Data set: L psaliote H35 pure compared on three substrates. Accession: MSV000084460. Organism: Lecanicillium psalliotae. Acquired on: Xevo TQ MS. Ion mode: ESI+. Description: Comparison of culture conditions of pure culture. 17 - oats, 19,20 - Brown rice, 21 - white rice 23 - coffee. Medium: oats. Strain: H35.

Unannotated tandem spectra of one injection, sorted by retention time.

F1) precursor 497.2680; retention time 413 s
144.1002  2 | 221.0895  3 | 236.1480  47 | 237.1446  2 | 270.2637  2 | 325.2582  2 | 337.2599  2 | 362.2491  2 | 371.2018  4 | 450.2978  2 | 455.2444  2 | 459.2736  2 | 464.2845  2 | 465.2988  2 | 473.1650  2 | 479.3175  2 | 480.3696  58 | 481.3740  14 | 482.1790  2 | 482.3718  12 | 482.3987  3 | 497.2681  100

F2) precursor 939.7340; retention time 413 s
93.9122  5 | 124.8517  3 | 277.2116  4 | 320.2601  3 | 327.0506  3 | 355.2222  3 | 440.1078  2 | 451.2795  3 | 481.2956  100 | 482.2886  16 | 505.3460  3 | 507.3598  3 | 518.3622  7 | 547.0785  2 | 563.2849  3 | 631.4897  5 | 671.4717  6 | 764.5580  3 | 765.3885  4 | 796.6080  8 | 851.5988  3 | 863.3140  5

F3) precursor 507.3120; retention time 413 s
312.1297  1 | 449.2890  1 | 449.3111  1 | 457.2701  1 | 465.2857  1 | 465.3093  1 | 465.3354  1 | 466.3134  1 | 467.2757  1 | 467.3029  1 | 467.4615  1 | 469.2903  1 | 469.3238  1 | 475.2826  1 | 491.3125  1 | 507.3079  100

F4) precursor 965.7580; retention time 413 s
353.0659  8 | 367.2119  6 | 379.3418  6 | 480.3564  5 | 481.2932  69 | 482.2655  4 | 482.2964  33 | 496.4258  4 | 498.3656  5 | 498.3831  4 | 507.3066  100 | 508.3066  27 | 509.3217  9 | 513.7338  5 | 530.1128  4 | 540.6216  5 | 617.5343  8 | 667.4488  6 | 722.5582  4 | 813.6151  7 | 879.6197  5 | 947.7140  5

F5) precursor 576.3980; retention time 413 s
133.1037  7 | 251.2411  5 | 265.2497  6 | 359.1643  6 | 380.1805  6 | 432.2270  7 | 444.3253  100 | 444.3522  24 | 445.3282  15 | 445.3474  17 | 515.3206  5 | 519.3479  6 | 536.2832  6 | 537.3183  13 | 538.2748  5 | 538.3147  12 | 539.3279  14 | 539.3682  11 | 549.4675  5 | 557.4117  5 | 558.3184  7 | 561.3665  11

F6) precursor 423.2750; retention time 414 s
165.0834  56 | 201.1294  11 | 217.1239  9 | 225.1263  21 | 240.1498  12 | 241.1247  13 | 251.1840  11 | 265.1451  13 | 267.1696  20 | 267.1830  12 | 274.2437  15 | 311.2424  16 | 349.2637  22 | 367.2746  11 | 379.3057  10 | 391.2891  14 | 395.2842  11 | 397.3152  13 | 398.3076  17 | 407.2940  100 | 408.2997  34 | 423.2766  64

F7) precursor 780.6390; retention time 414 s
146.9807  6 | 184.0731  32 | 575.5055  17 | 576.5051  8 | 597.4855  100 | 598.4873  40 | 599.4901  5 | 721.4767  70 | 722.4786  35 | 723.4777  7

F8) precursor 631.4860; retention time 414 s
135.1203  22 | 181.0715  26 | 275.2034  22 | 295.1447  23 | 336.2267  48 | 337.2365  49 | 338.2391  18 | 339.2537  62 | 352.2088  35 | 353.2314  23 | 354.2383  23 | 380.3253  20 | 508.5693  30 | 521.1920  38 | 521.3238  23 | 522.0469  100 | 582.3679  18 | 589.5369  18 | 590.3030  21 | 603.4234  19 | 613.4243  17 | 629.4366  23

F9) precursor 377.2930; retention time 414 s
155.0828  19 | 158.1014  14 | 170.1009  11 | 181.0972  10 | 184.1152  15 | 185.2272  10 | 195.1201  15 | 197.1287  22 | 213.1657  47 | 215.1753  10 | 249.1610  14 | 250.1566  13 | 250.1704  15 | 250.1849  19 | 251.1777  100 | 252.1871  66 | 253.1974  24 | 291.2066  23 | 293.2318  34 | 294.2241  16 | 335.2713  14 | 348.2760  10

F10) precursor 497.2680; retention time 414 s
104.1022  1 | 219.1240  1 | 236.1490  19 | 248.1459  1 | 269.1533  1 | 410.2153  1 | 438.3479  1 | 441.3185  1 | 453.3268  2 | 457.2413  2 | 457.2975  1 | 459.2535  1 | 459.2982  2 | 464.2687  1 | 465.2965  4 | 467.2860  1 | 479.3160  2 | 480.3685  26 | 481.2788  1 | 481.3722  7 | 482.3850  11 | 497.2640  100

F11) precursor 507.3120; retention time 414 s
151.0834  1 | 289.1985  1 | 327.2011  1 | 465.2976  13 | 466.3029  6 | 467.2791  1 | 467.3166  4 | 467.3740  1 | 468.2881  1 | 469.3261  1 | 478.3088  1 | 489.3078  2 | 507.3072  100

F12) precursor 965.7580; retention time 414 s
119.0867  6 | 123.1098  9 | 245.2365  7 | 324.2891  13 | 330.1548  6 | 343.1815  26 | 368.2170  6 | 405.1842  8 | 438.2070  6 | 481.2890  24 | 481.3205  7 | 482.2968  46 | 498.3711  10 | 507.3072  100 | 508.3131  40 | 509.3097  11 | 530.1078  9 | 574.1479  7 | 617.5460  12 | 685.4653  7 | 852.6373  7 | 948.5642  8

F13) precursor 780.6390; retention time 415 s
86.0959  3 | 146.9812  7 | 184.0734  50 | 465.2322  4 | 575.5004  18 | 576.5056  8 | 597.4850  100 | 598.4885  40 | 599.4767  6 | 599.5053  3 | 721.4760  68 | 722.4857  27 | 723.4839  5

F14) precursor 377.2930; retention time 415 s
107.0836  30 | 157.0991  35 | 183.1106  29 | 197.1361  34 | 199.1477  60 | 224.1490  48 | 237.1620  29 | 238.2615  29 | 238.3004  20 | 249.1676  32 | 250.1696  64 | 251.1673  37 | 251.1771  71 | 252.1827  91 | 253.1980  78 | 278.1962  37 | 293.2293  100 | 294.2249  34 | 295.2335  24 | 298.2693  22 | 307.2476  41 | 358.2545  21

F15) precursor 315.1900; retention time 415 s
119.0892  58 | 128.0567  50 | 130.0702  61 | 131.0780  47 | 133.1027  72 | 149.1362  100 | 169.1027  78 | 178.1255  86 | 183.1166  56 | 187.1148  50 | 199.1712  61 | 213.1229  64 | 222.0467  64 | 225.1562  61 | 245.1649  61 | 255.1328  78 | 276.1653  56 | 279.2112  63 | 279.2237  98 | 282.2586  47 | 282.2728  94 | 299.1573  72

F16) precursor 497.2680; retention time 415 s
91.0486  5 | 157.0488  4 | 174.0964  4 | 236.1499  100 | 237.1569  4 | 283.1588  4 | 294.2735  8 | 312.1813  6 | 356.1771  11 | 420.2883  4 | 437.2716  4 | 455.3221  5 | 460.3317  5 | 460.3596  4 | 479.3528  5 | 480.3627  88 | 481.3640  15 | 481.3868  8 | 482.3091  5 | 482.3752  6 | 482.3961  30 | 483.2840  6

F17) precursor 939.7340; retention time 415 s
179.1363  12 | 359.2831  20 | 377.2584  14 | 457.3235  14 | 469.2986  21 | 480.3165  10 | 481.2894  100 | 481.3189  12 | 482.2929  25 | 498.3760  13 | 513.2102  14 | 531.3955  14 | 546.2637  14 | 626.4525  10 | 687.3428  17 | 689.4236  14 | 741.9669  10 | 765.3997  16 | 813.5919  18 | 854.6007  11 | 902.9496  12 | 908.4477  12

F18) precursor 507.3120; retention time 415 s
400.2759  1 | 420.2482  2 | 447.2854  1 | 449.2990  14 | 451.2812  13 | 463.2769  1 | 463.3253  1 | 465.2935  33 | 465.3203  8 | 465.4442  2 | 466.2848  3 | 466.3073  7 | 466.3415  2 | 467.3133  22 | 468.0150  2 | 468.2892  3 | 468.3263  3 | 469.2842  3 | 469.3933  2 | 475.2785  2 | 489.3757  1 | 507.3100  100

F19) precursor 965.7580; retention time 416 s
243.2083  12 | 265.1778  10 | 337.2693  12 | 365.2387  17 | 412.0154  12 | 449.2959  12 | 479.3145  81 | 480.3208  32 | 481.2944  29 | 493.3191  41 | 494.3771  12 | 498.3903  100 | 510.3260  24 | 511.3184  12 | 530.0881  12 | 685.4608  13 | 685.4899  10 | 713.5246  18 | 726.4935  16 | 823.4104  12 | 877.6049  25 | 962.9325  18

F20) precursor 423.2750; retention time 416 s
149.0937  35 | 157.0964  29 | 167.1402  33 | 204.1121  49 | 223.1512  52 | 253.1492  38 | 257.1447  41 | 267.1665  40 | 295.2164  56 | 298.1856  36 | 299.1627  30 | 301.1809  65 | 345.2757  30 | 365.2816  56 | 367.3004  57 | 390.2813  39 | 392.3101  35 | 393.2714  28 | 407.2839  100 | 407.3007  78 | 408.3062  41 | 409.3057  32

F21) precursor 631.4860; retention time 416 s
145.0970  24 | 151.1395  22 | 187.1092  24 | 222.0948  43 | 266.0752  26 | 275.2132  22 | 277.2070  24 | 277.2230  28 | 279.2272  24 | 280.2379  22 | 318.2068  33 | 329.2606  80 | 335.2199  100 | 339.2352  21 | 339.2537  66 | 353.2387  23 | 354.2975  21 | 411.2716  21 | 517.5075  28 | 529.4019  22 | 586.3432  35 | 613.4362  26

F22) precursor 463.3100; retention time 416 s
205.1169  1 | 213.1609  1 | 239.9830  1 | 309.2808  1 | 324.0456  1 | 378.2974  1 | 405.2722  2 | 421.2364  1 | 421.2740  2 | 423.2828  7 | 424.1039  2 | 424.2065  1 | 424.2965  4 | 424.3177  2 | 425.2898  1 | 426.3181  1 | 444.3026  1 | 445.2652  1 | 445.3103  2 | 447.1471  3 | 448.3541  3 | 463.3167  100

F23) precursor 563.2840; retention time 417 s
121.1039  11 | 133.1024  17 | 184.0708  35 | 184.1714  11 | 276.2695  82 | 375.3120  16 | 394.3311  10 | 395.3267  11 | 521.2843  19 | 522.2986  13 | 522.3287  12 | 523.2912  55 | 523.3191  100 | 523.3469  17 | 524.2846  10 | 524.3157  60 | 525.3277  90 | 526.3418  11 | 531.3379  11 | 548.4717  10 | 548.5107  31 | 560.3355  12

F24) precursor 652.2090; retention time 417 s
165.0498  26 | 194.1108  41 | 229.1437  29 | 230.0350  27 | 259.1527  31 | 301.1874  45 | 338.2736  35 | 358.3065  32 | 424.2281  27 | 454.3441  31 | 500.2886  36 | 503.0640  50 | 510.3257  27 | 521.0580  100 | 521.0839  85 | 539.1000  39 | 561.7335  42 | 591.1326  51 | 591.1523  57 | 609.1439  46 | 611.2969  27 | 613.2866  27

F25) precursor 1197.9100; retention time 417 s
294.2887  32 | 298.2786  17 | 318.2988  13 | 319.1243  16 | 545.3380  15 | 555.2727  81 | 555.3022  35 | 556.2769  24 | 603.2999  18 | 605.3423  15 | 647.3748  18 | 665.3763  26 | 665.4001  25 | 723.3911  37 | 783.4112  100 | 801.4130  15 | 822.2070  67 | 822.2457  20 | 823.2306  33 | 969.5344  73 | 1031.5717  23 | 1032.5734  26

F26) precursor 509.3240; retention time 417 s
256.2447  8 | 307.2657  18 | 407.2670  9 | 449.2968  5 | 451.2767  18 | 452.2973  7 | 467.2224  5 | 467.2711  10 | 467.3146  67 | 468.2772  5 | 468.3124  18 | 469.2714  5 | 469.3223  18 | 470.3349  5 | 471.2160  16 | 471.3173  6 | 491.2748  6 | 493.2996  7 | 494.2955  6 | 494.3286  15 | 496.3449  64 | 509.3199  100

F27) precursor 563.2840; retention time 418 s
184.1690  11 | 201.0090  18 | 244.1770  11 | 262.2502  11 | 276.2700  58 | 338.2235  15 | 375.3053  12 | 464.3063  9 | 465.3002  19 | 493.2930  28 | 505.2431  11 | 507.3077  16 | 521.3215  17 | 522.3222  12 | 523.2948  65 | 523.3209  47 | 524.2821  22 | 524.3094  11 | 525.2900  60 | 525.3254  100 | 525.3791  11 | 548.4952  17

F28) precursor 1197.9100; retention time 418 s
419.2794  10 | 555.2834  19 | 555.3124  11 | 575.3070  52 | 575.3302  10 | 587.3591  22 | 614.4313  10 | 694.3580  12 | 711.2159  21 | 803.4253  27 | 820.2548  10 | 822.2125  100 | 823.2326  71 | 971.5906  12 | 971.7199  10 | 1013.6058  11 | 1031.4351  10 | 1031.5205  12 | 1031.5773  83 | 1032.5826  23 | 1068.6981  11 | 1139.6808  36

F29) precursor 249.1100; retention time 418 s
82.0766  36 | 83.0866  52 | 107.0845  34 | 121.1039  46 | 124.0839  49 | 131.1123  31 | 142.0782  28 | 147.1153  26 | 152.1501  28 | 157.1066  49 | 193.1034  26 | 195.1149  44 | 197.1301  28 | 205.1001  39 | 207.1241  48 | 209.1372  28 | 219.1078  52 | 221.1296  34 | 231.1381  38 | 233.1326  100 | 234.1154  46 | 235.1464  34

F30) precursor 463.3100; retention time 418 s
121.0261  19 | 189.1143  45 | 205.0498  21 | 260.1838  34 | 280.1538  100 | 280.1853  37 | 285.1461  49 | 329.2136  25 | 335.2622  32 | 355.2083  23 | 389.2692  20 | 406.2482  30 | 423.2822  26 | 424.0943  21 | 424.2073  24 | 424.3001  24 | 425.1793  67 | 425.3029  23 | 426.2955  29 | 435.2850  20 | 437.3035  20 | 448.3036  27

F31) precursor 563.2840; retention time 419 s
133.0824  15 | 147.1210  29 | 184.0734  27 | 201.8392  17 | 276.2684  45 | 361.2970  19 | 375.3151  12 | 493.2932  10 | 503.2820  14 | 504.2541  20 | 507.3035  15 | 521.2870  10 | 521.3146  34 | 523.2910  40 | 523.3292  22 | 524.2989  15 | 525.3029  100 | 525.3347  52 | 526.3364  25 | 546.5688  11 | 548.3741  10 | 548.5048  40

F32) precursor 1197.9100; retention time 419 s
312.1064  39 | 313.2695  64 | 371.1647  20 | 420.3401  33 | 474.1493  20 | 598.3771  19 | 598.4530  19 | 605.3500  47 | 647.3447  100 | 647.3848  19 | 694.3730  61 | 747.3940  22 | 802.2056  31 | 803.4465  41 | 804.2255  22 | 820.1891  23 | 822.2076  84 | 938.4874  23 | 1013.5908  22 | 1014.5431  29 | 1032.5645  47 | 1137.6462  21

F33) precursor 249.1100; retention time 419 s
96.0851  100 | 109.0984  59 | 124.0849  39 | 151.1162  21 | 156.0854  17 | 157.1006  16 | 176.0949  38 | 180.0925  78 | 191.0757  65 | 194.1060  18 | 207.1255  69 | 209.1277  30 | 210.0863  21 | 219.1058  22 | 220.1264  16 | 221.1261  20 | 232.0996  19 | 233.1387  57 | 234.1287  19 | 234.1457  23 | 237.1268  38 | 237.1607  39

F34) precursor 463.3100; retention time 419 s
241.1644  25 | 257.2696  65 | 257.3230  27 | 283.1744  25 | 285.1415  36 | 314.2499  88 | 328.2101  21 | 337.0208  23 | 341.2009  27 | 359.1250  35 | 364.2397  26 | 365.2128  100 | 383.2151  29 | 401.2822  22 | 419.2700  21 | 421.2805  22 | 423.2787  29 | 425.3091  62 | 432.2117  46 | 446.3708  46 | 448.3211  40 | 451.2024  30

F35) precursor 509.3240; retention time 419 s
236.2355  3 | 248.2429  2 | 299.1530  5 | 381.0678  2 | 410.2087  2 | 433.2775  2 | 449.2851  6 | 451.2880  2 | 460.2677  2 | 465.3017  4 | 467.3102  15 | 467.3370  3 | 468.3196  8 | 469.2815  3 | 469.3238  5 | 477.3023  18 | 478.3268  4 | 480.3170  2 | 483.3138  2 | 491.3517  5 | 496.3408  13 | 509.3194  100

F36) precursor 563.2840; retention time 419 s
184.0709  41 | 259.2490  18 | 263.0628  11 | 276.2728  30 | 375.3026  22 | 411.4398  13 | 441.8018  16 | 475.2977  11 | 476.3063  12 | 521.2823  29 | 521.3232  26 | 522.3209  19 | 523.2655  14 | 523.3029  40 | 523.3438  10 | 524.3101  19 | 525.2938  14 | 525.3245  100 | 544.3874  15 | 545.3929  17 | 548.5028  25 | 549.5328  11

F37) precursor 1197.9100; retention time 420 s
171.1212  22 | 262.2502  27 | 334.2676  30 | 387.0838  20 | 411.1252  26 | 501.2340  21 | 610.5228  76 | 611.4042  35 | 613.3840  25 | 613.4575  24 | 713.4685  29 | 729.4011  48 | 730.4562  49 | 785.4355  29 | 802.2712  100 | 803.4487  25 | 808.5872  81 | 822.2153  21 | 908.4839  48 | 979.4703  26 | 1138.6343  31 | 1139.6572  30

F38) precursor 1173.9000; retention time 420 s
371.1674  11 | 531.2773  100 | 532.2881  16 | 665.3926  20 | 759.4053  76 | 760.4062  18 | 945.5466  46 | 946.5510  10 | 1012.6194  10 | 1013.5638  13 | 1113.6422  9 | 1114.6311  16

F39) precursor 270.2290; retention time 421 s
137.0586  17 | 158.1549  100 | 159.1158  21 | 171.1104  14 | 174.1042  41 | 185.1422  23 | 197.1340  10 | 199.0699  19 | 200.1158  18 | 203.1017  18 | 210.0979  17 | 213.1274  23 | 215.0809  15 | 215.1785  31 | 219.0619  19 | 232.0978  11 | 236.1493  12 | 251.1698  14

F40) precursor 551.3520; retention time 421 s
190.1703  2 | 409.3087  4 | 413.2824  8 | 431.2910  100 | 432.2935  37 | 433.3043  3 | 491.3127  51 | 492.3142  33 | 493.3137  7 | 509.2314  3 | 509.3199  17 | 509.5421  2 | 510.3259  7 | 511.2987  9 | 511.3335  21 | 512.3017  3 | 512.3413  6 | 513.3003  3 | 518.4796  2 | 551.3479  10

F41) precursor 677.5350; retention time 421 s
219.1481  48 | 291.1402  35 | 347.2161  25 | 380.2511  40 | 382.2592  33 | 419.3064  59 | 566.3743  22 | 576.3969  61 | 617.4315  28 | 627.3737  52 | 640.4553  70 | 644.9381  33 | 645.3864  100 | 646.3918  68 | 648.3541  73 | 658.4745  28 | 660.5634  22 | 663.5778  24 | 675.4821  30

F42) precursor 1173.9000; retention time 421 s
79.0552  50 | 378.2249  29 | 531.2705  100 | 532.3001  38 | 532.3389  23 | 567.3486  28 | 605.3607  37 | 655.3940  22 | 665.3663  31 | 665.3859  20 | 666.3914  56 | 713.4683  52 | 723.4643  32 | 759.4171  96 | 760.4100  23 | 916.3964  51 | 939.5708  30 | 945.5425  68 | 946.5320  50 | 1013.5778  24 | 1110.5802  18 | 1114.6648  19

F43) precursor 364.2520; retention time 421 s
159.1157  22 | 161.0975  22 | 165.1483  59 | 169.0961  33 | 173.0936  38 | 173.1351  25 | 187.0036  22 | 222.1477  42 | 223.1490  36 | 225.1314  86 | 237.1328  39 | 241.1572  91 | 243.1411  34 | 249.1588  21 | 265.1674  21 | 298.1143  21 | 322.2667  21 | 325.1656  35 | 325.2155  100 | 326.2712  27 | 337.2965  69 | 352.1991  33

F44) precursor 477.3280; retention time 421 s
81.0711  10 | 155.0774  13 | 207.1212  17 | 221.1360  12 | 227.1005  15 | 239.1119  12 | 251.1116  13 | 275.1804  33 | 309.2575  44 | 319.1739  56 | 320.1741  20 | 355.2235  15 | 359.2846  12 | 386.2874  11 | 401.3237  66 | 402.3265  31 | 403.3177  11 | 435.3262  15 | 436.3069  13 | 445.3106  100 | 446.3046  11 | 446.3232  21

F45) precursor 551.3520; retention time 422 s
409.3025  5 | 413.2869  5 | 431.2910  100 | 432.2705  8 | 432.2928  34 | 433.3017  7 | 449.3013  6 | 491.2916  14 | 491.3166  30 | 492.3130  21 | 493.3041  7 | 509.3071  26 | 509.3340  25 | 510.3283  27 | 511.2939  17 | 511.3296  50 | 511.4363  6 | 512.3004  5 | 512.3370  5 | 513.3150  6 | 518.3234  9 | 551.3455  38

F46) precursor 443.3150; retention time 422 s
125.1320  46 | 145.0624  45 | 165.0729  55 | 183.1126  38 | 195.1203  60 | 201.0889  50 | 231.1408  45 | 265.1579  42 | 271.2595  43 | 285.1743  53 | 317.1852  48 | 319.1667  44 | 365.2603  61 | 382.2845  80 | 395.2829  39 | 399.2781  44 | 401.3234  68 | 403.2430  43 | 407.2883  57 | 410.3055  68 | 425.3335  100 | 427.3516  39

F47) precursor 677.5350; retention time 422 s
151.1481  42 | 212.1562  36 | 251.0873  40 | 259.1114  43 | 268.1654  36 | 270.0721  64 | 303.1019  45 | 331.1984  57 | 337.2380  51 | 382.2625  60 | 424.2088  35 | 476.3515  52 | 477.3037  100 | 543.3470  34 | 619.3906  53 | 627.3904  69 | 635.3697  40 | 637.3550  60 | 640.3229  61 | 645.3727  75 | 661.4365  44 | 675.5031  36

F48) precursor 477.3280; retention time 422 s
72.0436  25 | 200.1306  30 | 239.1036  32 | 261.1670  51 | 271.1090  29 | 303.2083  28 | 305.0710  46 | 319.1759  78 | 320.1646  28 | 321.1937  36 | 354.2085  31 | 359.2720  37 | 391.3349  34 | 402.3251  26 | 416.2928  43 | 427.3011  26 | 435.2944  56 | 436.2529  28 | 437.2801  26 | 445.3043  100 | 463.3049  30 | 473.0630  31

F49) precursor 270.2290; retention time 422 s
100.0745  25 | 110.0608  45 | 144.1406  59 | 160.1198  29 | 171.1154  77 | 173.0965  43 | 183.1266  37 | 183.1931  25 | 187.0792  100 | 191.0704  48 | 197.1283  50 | 199.0794  30 | 200.2087  23 | 203.1796  25 | 213.1288  41 | 218.1530  23 | 227.1272  45 | 227.1758  27 | 229.1628  25 | 230.1369  35 | 255.1827  29 | 256.1408  50

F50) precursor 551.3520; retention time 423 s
108.0807  6 | 133.0862  5 | 368.1149  6 | 410.3832  5 | 413.2826  6 | 431.2864  23 | 432.2930  10 | 449.2807  4 | 484.3467  6 | 491.3123  20 | 492.3172  6 | 509.2825  9 | 509.3257  100 | 510.2748  9 | 510.3121  22 | 510.3513  5 | 511.2570  5 | 511.2966  17 | 511.3351  30 | 512.3284  21 | 513.3289  8 | 520.3413  4

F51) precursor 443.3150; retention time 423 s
121.0974  51 | 145.1000  57 | 183.1059  55 | 231.1355  57 | 245.1095  100 | 255.1656  78 | 261.1640  53 | 281.2257  55 | 285.1714  61 | 288.1903  57 | 292.2271  53 | 300.2309  57 | 311.1680  69 | 347.1945  82 | 367.2915  47 | 383.3129  45 | 389.3195  73 | 401.2706  45 | 424.2995  70 | 425.2975  53 | 427.3025  74 | 433.8106  71

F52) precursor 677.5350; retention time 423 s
121.1086  46 | 182.1156  80 | 280.2341  28 | 282.0676  33 | 333.2317  100 | 379.2270  29 | 380.2934  33 | 383.1693  33 | 441.2979  31 | 488.1811  29 | 501.2987  51 | 504.3672  43 | 521.3174  33 | 526.3500  31 | 528.2853  37 | 591.2774  42 | 618.3154  98 | 618.3547  58 | 636.3151  34 | 645.3830  59 | 647.4037  55 | 675.5745  29

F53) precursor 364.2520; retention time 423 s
117.0727  34 | 145.1042  92 | 158.1059  74 | 161.1319  36 | 169.1035  32 | 181.1080  55 | 193.0949  32 | 199.1169  100 | 201.1234  32 | 214.0798  40 | 249.0430  64 | 261.1696  34 | 297.1994  45 | 305.1682  53 | 307.1337  69 | 311.2107  77 | 312.2120  62 | 318.2758  51 | 319.2108  32 | 322.2558  34 | 350.2278  77 | 350.2646  45

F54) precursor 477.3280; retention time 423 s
100.0331  26 | 200.1279  66 | 297.1358  43 | 319.1770  64 | 357.2132  22 | 363.2517  47 | 373.2196  34 | 391.3727  22 | 399.2791  34 | 401.3135  30 | 416.2924  42 | 416.3120  71 | 417.2715  78 | 418.3019  26 | 419.3107  100 | 431.3027  20 | 435.3108  48 | 437.3016  53 | 440.2851  22 | 448.2264  32 | 461.2924  42 | 462.2453  26

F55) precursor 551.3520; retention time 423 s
105.0716  11 | 262.2506  9 | 271.2790  16 | 274.1415  9 | 324.2110  8 | 413.2839  14 | 414.2831  10 | 428.3875  8 | 431.2947  100 | 432.2959  37 | 477.2899  7 | 490.3857  7 | 491.3060  11 | 509.3249  86 | 510.3080  7 | 510.3264  20 | 511.2993  16 | 511.3330  87 | 512.3317  21 | 513.3239  7 | 526.5027  9 | 551.3501  31

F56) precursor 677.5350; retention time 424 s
149.0943  34 | 178.1320  39 | 194.0439  35 | 228.1948  36 | 231.1371  57 | 257.1112  44 | 285.1747  30 | 362.2689  31 | 383.2862  33 | 422.2375  51 | 463.3341  44 | 481.3076  100 | 524.2902  32 | 619.3268  43 | 628.4758  53 | 639.3915  47 | 644.3295  37 | 645.4459  48 | 647.4012  39 | 675.4091  69 | 675.4698  40 | 675.5107  75

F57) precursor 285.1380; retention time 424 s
187.1113  22 | 201.1302  5 | 211.1105  6 | 225.1267  23 | 226.1325  6 | 239.1800  11 | 252.1513  13 | 267.1746  100 | 268.1770  19

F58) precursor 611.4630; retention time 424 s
147.1224  7 | 158.1111  25 | 231.0715  11 | 267.1649  7 | 315.1966  11 | 317.2079  48 | 319.2189  38 | 319.2379  12 | 333.2022  100 | 334.2083  18 | 335.2084  15 | 364.1376  7 | 465.2469  6 | 539.3723  10 | 539.5754  8 | 571.3248  8 | 571.3788  8 | 593.3909  9 | 593.4235  8 | 595.4362  36 | 596.4377  17

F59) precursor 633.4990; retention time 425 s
220.0392  21 | 276.2030  27 | 281.1421  33 | 282.1343  39 | 285.2190  31 | 321.2450  55 | 337.2255  25 | 339.2538  100 | 351.2259  20 | 352.2169  47 | 354.2119  19 | 354.2287  29 | 440.2427  21 | 464.2749  24 | 480.2366  19 | 528.3796  26 | 560.3485  35 | 576.3555  24 | 600.3595  45 | 615.4807  20 | 622.0200  21 | 631.4550  24

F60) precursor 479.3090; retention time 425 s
135.1006  15 | 140.1401  17 | 169.0970  12 | 236.2918  13 | 249.1895  20 | 278.1909  23 | 321.1860  13 | 355.2136  16 | 418.3082  82 | 418.3225  34 | 418.3469  17 | 419.2994  24 | 419.3271  22 | 434.3003  16 | 437.3252  24 | 439.2751  17 | 440.2167  22 | 441.1805  16 | 441.2101  12 | 446.3107  100 | 447.2911  23 | 462.3943  15

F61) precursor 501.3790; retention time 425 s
184.0893  1 | 262.1312  1 | 281.0436  2 | 281.0564  2 | 282.0538  1 | 461.2928  1 | 463.3059  1 | 482.3853  2 | 483.3835  1 | 501.3743  100

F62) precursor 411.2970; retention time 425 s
107.0859  28 | 135.1180  43 | 154.0755  35 | 174.0957  27 | 188.1135  52 | 200.1499  33 | 213.1546  31 | 231.1794  32 | 256.1784  34 | 269.1841  39 | 270.1399  28 | 283.0211  28 | 285.1882  69 | 286.1866  100 | 297.1749  30 | 312.2439  36 | 322.2262  27 | 326.9643  38 | 328.2356  30 | 355.0642  27 | 374.2888  50 | 383.2867  36

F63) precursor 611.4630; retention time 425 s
202.9086  15 | 219.0552  16 | 256.0901  16 | 279.0544  23 | 315.1862  37 | 317.2034  47 | 318.2078  58 | 319.2173  35 | 319.2284  100 | 320.2274  46 | 327.2061  18 | 333.1984  48 | 347.2254  22 | 360.2660  16 | 397.3173  19 | 471.5555  20 | 571.2491  16 | 572.3317  63 | 593.4172  86 | 594.4111  33 | 595.4187  23 | 595.4487  27
